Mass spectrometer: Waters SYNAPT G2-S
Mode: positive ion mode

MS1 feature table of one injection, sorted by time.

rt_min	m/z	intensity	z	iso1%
4.64	220.932	1.6e2	-	-
4.66	165.991	2.3e2	-	-
4.66	212.016	1.8e2	-	-
4.66	162.999	1.7e2	-	-
4.66	296.906	1.5e2	-	-
4.66	221.162	1.3e2	-	-
4.68	231.120	3.1e2	-	-
4.68	290.074	1.9e2	-	-
4.68	210.939	1.6e2	-	-
4.68	295.195	1.6e2	-	-
4.68	220.905	1.5e2	-	-
4.68	383.211	1.3e2	-	-
4.68	244.937	1.1e2	-	-
4.68	108.959	1.0e2	-	-
4.69	234.947	1.9e2	-	-
4.69	208.986	1.4e2	-	-
4.69	141.935	1.2e2	-	-
4.69	239.957	1.0e2	-	-
4.71	233.184	6.0e2	-	-
4.71	207.947	1.4e2	-	-
4.71	264.900	1.2e2	-	-
4.71	281.051	1.1e2	-	-
4.74	328.233	2.8e2	-	-
4.74	192.947	1.9e2	-	-
4.74	391.283	1.4e2	-	-
4.74	132.976	1.4e2	-	-
4.74	223.094	1.4e2	-	-
4.76	283.175	4.8e2	-	-
4.76	280.873	2.1e2	-	-
4.76	259.896	1.6e2	-	-
4.76	154.968	1.4e2	-	-
4.76	293.107	1.4e2	-	-
4.76	334.870	1.3e2	-	-
4.77	321.129	6.5e2	1	17
4.77	311.127	2.2e2	-	-
4.77	393.218	1.6e2	-	-
4.77	265.903	1.4e2	-	-
4.77	119.087	1.3e2	-	-
4.77	177.112	1.2e2	-	-
4.77	366.236	1.2e2	-	-
4.77	237.937	1.2e2	-	-
4.79	220.180	1.7e2	-	-
4.79	189.937	1.5e2	-	-
4.79	206.927	1.4e2	-	-
4.79	148.961	1.4e2	-	-
4.79	173.001	1.4e2	-	-
4.79	121.969	1.3e2	-	-
4.79	178.990	1.2e2	-	-
4.79	132.004	1.2e2	-	-
4.79	347.859	1.1e2	-	-
4.81	347.168	2.4e2	-	-
4.81	319.137	1.8e2	-	-
4.81	140.951	1.8e2	-	-
4.81	247.893	1.8e2	-	-
4.81	287.886	1.7e2	-	-
4.81	194.940	1.6e2	-	-
4.81	217.859	1.4e2	-	-
4.81	291.866	1.3e2	-	-
4.81	224.926	1.2e2	-	-
4.81	165.992	1.1e2	-	-
4.81	158.154	1.1e2	-	-
4.82	381.150	2.6e2	-	-
4.82	297.876	1.8e2	-	-
4.82	146.981	1.7e2	-	-
4.82	232.942	1.4e2	-	-
4.82	161.971	1.2e2	-	-
4.82	180.991	1.1e2	-	-
4.82	148.039	1.1e2	-	-
4.84	365.177	9.0e2	1	15
4.84	209.950	4.3e2	-	-
4.84	165.983	1.7e2	-	-
4.84	381.155	1.6e2	-	-
4.84	112.052	1.5e2	-	-
4.86	155.154	2.7e2	-	-
4.86	276.897	2.0e2	-	-
4.86	231.897	1.3e2	-	-
4.86	159.100	1.2e2	-	-
4.86	388.253	1.2e2	-	-
4.86	244.932	1.1e2	-	-
4.89	117.959	1.9e2	-	-
4.89	240.886	1.7e2	-	-
4.89	336.865	1.2e2	-	-
4.90	195.088	3.6e2	-	-
4.90	158.971	2.2e2	-	-
4.90	210.168	1.8e2	-	-
4.90	153.959	1.3e2	-	-
4.90	272.928	1.2e2	-	-
4.90	187.922	1.2e2	-	-
4.92	201.110	2.6e2	-	-
4.92	172.100	2.4e2	-	-
4.92	414.269	1.8e2	-	-
4.92	220.876	1.6e2	-	-
4.92	256.894	1.1e2	-	-
4.94	837.288	2.1e2	-	-
4.94	139.050	1.6e2	-	-
4.94	244.936	1.3e2	-	-
4.94	375.852	1.2e2	-	-
4.94	215.089	1.2e2	-	-
4.94	307.860	1.1e2	-	-
4.94	186.186	1.1e2	-	-
4.95	267.951	3.4e2	-	-
4.95	177.957	3.2e2	-	-
4.95	821.316	2.8e2	-	-
4.95	313.905	2.0e2	-	-
4.95	313.849	1.4e2	-	-
4.95	210.942	1.1e2	-	-
4.95	244.918	1.1e2	-	-
4.97	155.126	2.2e2	-	-
4.97	275.891	1.6e2	-	-
4.97	299.294	1.5e2	-	-
4.97	258.149	1.5e2	-	-
4.97	172.943	1.3e2	-	-
4.97	190.997	1.2e2	-	-
4.97	230.142	1.2e2	-	-
4.99	168.925	1.8e2	-	-
4.99	212.964	1.6e2	-	-
4.99	304.210	1.5e2	-	-
4.99	259.891	1.2e2	-	-
5.00	149.023	7.6e2	-	-
5.00	168.013	1.5e2	-	-
5.00	232.946	1.4e2	-	-
5.00	209.930	1.3e2	-	-
5.03	369.083	2.3e2	-	-
5.03	247.894	2.2e2	-	-
5.03	233.078	1.9e2	-	-
5.03	196.002	1.9e2	-	-
5.03	286.890	1.5e2	-	-
5.03	238.025	1.4e2	-	-
5.03	158.979	1.3e2	-	-
5.03	191.143	1.3e2	-	-
5.03	194.935	1.3e2	-	-
5.03	196.916	1.2e2	-	-
5.03	132.977	1.1e2	-	-
5.05	236.026	2.7e2	-	-
5.05	195.961	2.2e2	-	-
5.05	279.865	1.4e2	-	-
5.05	208.987	1.2e2	-	-
5.05	277.872	1.1e2	-	-
5.07	327.073	1.0e3	-	-
5.07	329.071	5.4e2	-	-
5.07	213.109	3.7e2	-	-
5.07	162.937	1.4e2	-	-
5.07	189.935	1.4e2	-	-
5.07	304.901	1.3e2	-	-
5.07	149.074	1.1e2	-	-
5.08	289.124	2.8e2	-	-
5.08	381.120	2.4e2	-	-
5.08	259.115	1.5e2	-	-
5.08	288.924	1.5e2	-	-
5.08	262.860	1.3e2	-	-
5.08	193.917	1.2e2	-	-
5.08	207.945	1.1e2	-	-
5.10	280.871	2.1e2	-	-
5.10	259.960	1.8e2	-	-
5.10	174.186	1.6e2	-	-
5.10	168.955	1.6e2	-	-
5.10	270.917	1.4e2	-	-
5.10	177.113	1.4e2	-	-
5.10	206.154	1.3e2	-	-
5.10	296.906	1.3e2	-	-
5.10	310.937	1.3e2	-	-
5.10	156.891	1.2e2	-	-
5.10	220.111	1.2e2	-	-
5.12	171.099	1.7e3	1	12
5.12	327.200	1.6e3	1	14
5.12	365.157	1.2e3	1	26
5.12	372.258	4.8e2	-	-
5.12	344.227	3.7e2	-	-
5.12	275.146	2.4e2	-	-
5.12	301.141	1.6e2	-	-
5.12	250.954	1.2e2	-	-
5.12	309.063	1.1e2	-	-
5.13	233.070	4.2e2	-	-
5.13	223.907	2.4e2	-	-
5.13	197.989	2.2e2	-	-
5.13	183.079	1.3e2	-	-
5.13	167.019	1.2e2	-	-
5.15	409.204	1.0e3	1	21
5.15	275.887	2.2e2	-	-
5.15	268.921	1.9e2	-	-
5.15	303.141	1.7e2	-	-
5.15	251.163	1.5e2	-	-
5.15	210.943	1.5e2	-	-
5.15	239.956	1.3e2	-	-
5.15	245.076	1.1e2	-	-
5.15	210.933	1.1e2	-	-
5.18	363.162	3.1e2	-	-
5.18	425.177	2.7e2	-	-
5.18	217.957	2.7e2	-	-
5.18	190.946	2.4e2	-	-
5.18	297.873	2.2e2	-	-
5.18	140.952	2.1e2	-	-
5.18	206.917	2.0e2	-	-
5.18	298.878	1.8e2	-	-
5.18	153.958	1.3e2	-	-
5.18	269.915	1.2e2	-	-
5.18	102.948	1.2e2	-	-
5.18	143.960	1.1e2	-	-
5.20	391.196	1.4e2	-	-
5.20	119.049	1.3e2	-	-
